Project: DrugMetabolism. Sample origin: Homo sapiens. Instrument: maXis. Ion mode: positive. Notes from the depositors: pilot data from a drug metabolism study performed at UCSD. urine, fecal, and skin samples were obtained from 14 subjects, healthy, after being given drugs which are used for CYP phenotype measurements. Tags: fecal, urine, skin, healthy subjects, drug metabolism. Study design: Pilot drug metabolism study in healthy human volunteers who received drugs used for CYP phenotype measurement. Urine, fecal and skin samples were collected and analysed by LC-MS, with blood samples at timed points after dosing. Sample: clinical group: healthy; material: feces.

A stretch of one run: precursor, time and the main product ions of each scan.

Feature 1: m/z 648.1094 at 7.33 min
MZ 137.1025 INT 0.08,
MZ 175.1327 INT 0.09,
MZ 193.7701 INT 0.13,
MZ 251.0622 INT 0.08,
MZ 337.1046 INT 1.00,
MZ 338.1059 INT 0.11,
MZ 425.2999 INT 0.07,
MZ 438.7969 INT 0.07,
MZ 448.2921 INT 0.07,
MZ 648.1098 INT 0.78

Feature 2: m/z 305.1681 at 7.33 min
MZ 166.9647 INT 0.24,
MZ 180.0995 INT 0.29,
MZ 226.1228 INT 0.25,
MZ 230.8923 INT 0.24,
MZ 234.8680 INT 0.43,
MZ 240.8783 INT 0.25,
MZ 250.8873 INT 0.29,
MZ 261.8894 INT 0.28,
MZ 280.9056 INT 1.00,
MZ 299.9182 INT 0.27

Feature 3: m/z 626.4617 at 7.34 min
MZ 87.0395 INT 0.09,
MZ 108.0820 INT 0.12,
MZ 115.0737 INT 0.10,
MZ 117.0864 INT 0.09,
MZ 137.1038 INT 0.09,
MZ 175.1319 INT 0.14,
MZ 233.1742 INT 0.06,
MZ 541.0096 INT 0.07,
MZ 623.0314 INT 1.00,
MZ 624.0319 INT 0.29

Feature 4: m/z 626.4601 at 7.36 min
MZ 99.0764 INT 0.07,
MZ 108.0832 INT 0.10,
MZ 117.0880 INT 0.20,
MZ 137.1050 INT 0.09,
MZ 175.1313 INT 0.18,
MZ 233.1691 INT 0.10,
MZ 541.0119 INT 0.08,
MZ 622.0241 INT 0.07,
MZ 623.0324 INT 1.00,
MZ 624.0345 INT 0.31

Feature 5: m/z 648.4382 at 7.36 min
MZ 117.0865 INT 0.09,
MZ 157.1200 INT 0.06,
MZ 175.1238 INT 0.06,
MZ 186.1223 INT 0.05,
MZ 233.1207 INT 0.06,
MZ 233.1855 INT 0.05,
MZ 267.1790 INT 0.06,
MZ 291.2171 INT 0.06,
MZ 337.1050 INT 0.42,
MZ 648.4404 INT 1.00

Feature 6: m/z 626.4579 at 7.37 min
MZ 99.0756 INT 0.07,
MZ 108.0817 INT 0.13,
MZ 115.0789 INT 0.06,
MZ 117.0885 INT 0.28,
MZ 137.1039 INT 0.12,
MZ 175.1322 INT 0.24,
MZ 233.1738 INT 0.14,
MZ 541.0088 INT 0.07,
MZ 623.0304 INT 1.00,
MZ 624.0318 INT 0.29

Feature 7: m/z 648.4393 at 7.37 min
MZ 99.0768 INT 0.05,
MZ 117.0886 INT 0.12,
MZ 175.1306 INT 0.09,
MZ 176.0734 INT 0.06,
MZ 184.0753 INT 0.05,
MZ 302.2068 INT 0.04,
MZ 337.1047 INT 0.62,
MZ 338.1071 INT 0.09,
MZ 505.3443 INT 0.04,
MZ 648.4417 INT 1.00

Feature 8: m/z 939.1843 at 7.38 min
MZ 99.0755 INT 0.24,
MZ 101.0941 INT 0.30,
MZ 117.0883 INT 1.00,
MZ 157.1217 INT 0.55,
MZ 175.1314 INT 0.58,
MZ 204.1521 INT 0.37,
MZ 233.1745 INT 0.87,
MZ 262.1960 INT 0.44,
MZ 291.2150 INT 0.54,
MZ 349.2531 INT 0.27

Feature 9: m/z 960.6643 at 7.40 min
MZ 273.1888 INT 0.04,
MZ 337.1015 INT 0.03,
MZ 550.4849 INT 0.02,
MZ 563.3806 INT 0.03,
MZ 621.4265 INT 0.03,
MZ 737.4791 INT 0.03,
MZ 853.6119 INT 0.04,
MZ 854.5856 INT 0.02,
MZ 958.6879 INT 0.05,
MZ 960.6668 INT 1.00

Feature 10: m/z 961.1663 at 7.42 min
MZ 302.2037 INT 0.02,
MZ 365.1243 INT 0.02,
MZ 585.4543 INT 0.02,
MZ 621.4205 INT 0.03,
MZ 795.5497 INT 0.03,
MZ 873.0463 INT 0.02,
MZ 911.6389 INT 0.02,
MZ 958.1949 INT 0.03,
MZ 958.6459 INT 0.02,
MZ 961.1648 INT 1.00

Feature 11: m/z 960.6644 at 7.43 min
MZ 175.1358 INT 0.02,
MZ 338.1197 INT 0.02,
MZ 597.1188 INT 0.02,
MZ 772.9790 INT 0.02,
MZ 853.6241 INT 0.02,
MZ 907.5530 INT 0.02,
MZ 957.2351 INT 0.03,
MZ 958.1787 INT 0.08,
MZ 958.6948 INT 0.03,
MZ 960.6680 INT 1.00

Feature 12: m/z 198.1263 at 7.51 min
MZ 91.0503 INT 0.55,
MZ 92.0410 INT 0.05,
MZ 144.9780 INT 0.05,
MZ 150.9650 INT 0.06,
MZ 153.9493 INT 0.06,
MZ 157.0917 INT 0.06,
MZ 181.1024 INT 0.11,
MZ 182.0856 INT 0.06,
MZ 185.0969 INT 0.09,
MZ 198.1244 INT 1.00

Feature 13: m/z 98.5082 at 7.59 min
MZ 77.9916 INT 0.17,
MZ 87.0000 INT 0.64,
MZ 89.9599 INT 0.07,
MZ 90.9431 INT 0.26,
MZ 96.0062 INT 1.00,
MZ 97.0049 INT 0.28

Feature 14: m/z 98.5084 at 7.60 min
MZ 77.9943 INT 0.10,
MZ 86.9996 INT 1.00,
MZ 88.0020 INT 0.09,
MZ 88.9963 INT 0.10,
MZ 90.9431 INT 0.06,
MZ 96.0069 INT 0.37,
MZ 97.0071 INT 0.07
